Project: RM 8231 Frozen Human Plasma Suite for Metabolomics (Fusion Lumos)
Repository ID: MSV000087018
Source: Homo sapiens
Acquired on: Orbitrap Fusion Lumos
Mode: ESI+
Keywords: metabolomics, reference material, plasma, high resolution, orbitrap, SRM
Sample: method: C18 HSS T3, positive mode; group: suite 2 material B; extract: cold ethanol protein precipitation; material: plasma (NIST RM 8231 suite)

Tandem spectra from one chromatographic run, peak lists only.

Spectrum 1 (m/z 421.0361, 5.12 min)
**above 25% of base peak** 287.983 305.994
**below 25%** 57.069 97.991 206.011 208.027 224.022 226.037 269.973

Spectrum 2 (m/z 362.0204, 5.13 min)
**above 25% of base peak** 208.027 287.984 305.994
**below 25%** 73.046 97.990 116.000 206.011 226.038 269.972 313.381 318.854 328.132 347.974 362.025

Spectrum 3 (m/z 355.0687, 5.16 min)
**above 25% of base peak** 73.046 91.057 286.009
**below 25%** 57.070 72.080 74.046 74.050 92.056 107.965 268.976 269.977 285.009 304.018 311.293

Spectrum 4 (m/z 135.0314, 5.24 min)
**above 25% of base peak** 56.964 84.959
**below 25%** 70.979 79.054 88.990 102.969 107.000 120.980

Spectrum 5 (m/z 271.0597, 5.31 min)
**above 25% of base peak** 140.016
**below 25%** 166.031 182.026 208.042

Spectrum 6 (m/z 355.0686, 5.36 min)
**above 25% of base peak** 73.046 91.057 286.009
**below 25%** 72.080 74.046 74.050 92.056 107.966 198.988 267.997 268.977 269.978 285.009 311.294

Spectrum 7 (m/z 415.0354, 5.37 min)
**above 25% of base peak** 73.046 91.056 344.975
**below 25%** 61.010 75.026 295.193 313.203 326.967 331.213 344.926 399.003 415.035

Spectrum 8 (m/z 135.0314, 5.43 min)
**above 25% of base peak** 56.964 84.959
**below 25%** 70.979 79.054 88.990 102.969 107.000 120.980

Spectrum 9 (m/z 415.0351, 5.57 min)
**above 25% of base peak** 73.046 91.056 344.975
**below 25%** 61.010 75.025 107.966 295.193 313.204 326.966 331.215 344.926 415.034

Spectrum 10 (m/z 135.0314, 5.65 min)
**above 25% of base peak** 56.964 84.959
**below 25%** 70.980 79.054 88.990 102.969 107.000 120.980

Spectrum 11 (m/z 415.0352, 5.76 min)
**above 25% of base peak** 73.046 91.056 344.975
**below 25%** 61.010 75.025 105.072 295.193 313.203 326.966 331.215 345.046 415.035

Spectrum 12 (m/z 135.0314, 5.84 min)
**above 25% of base peak** 56.964 84.959
**below 25%** 70.980 79.054 88.990 102.969 107.000
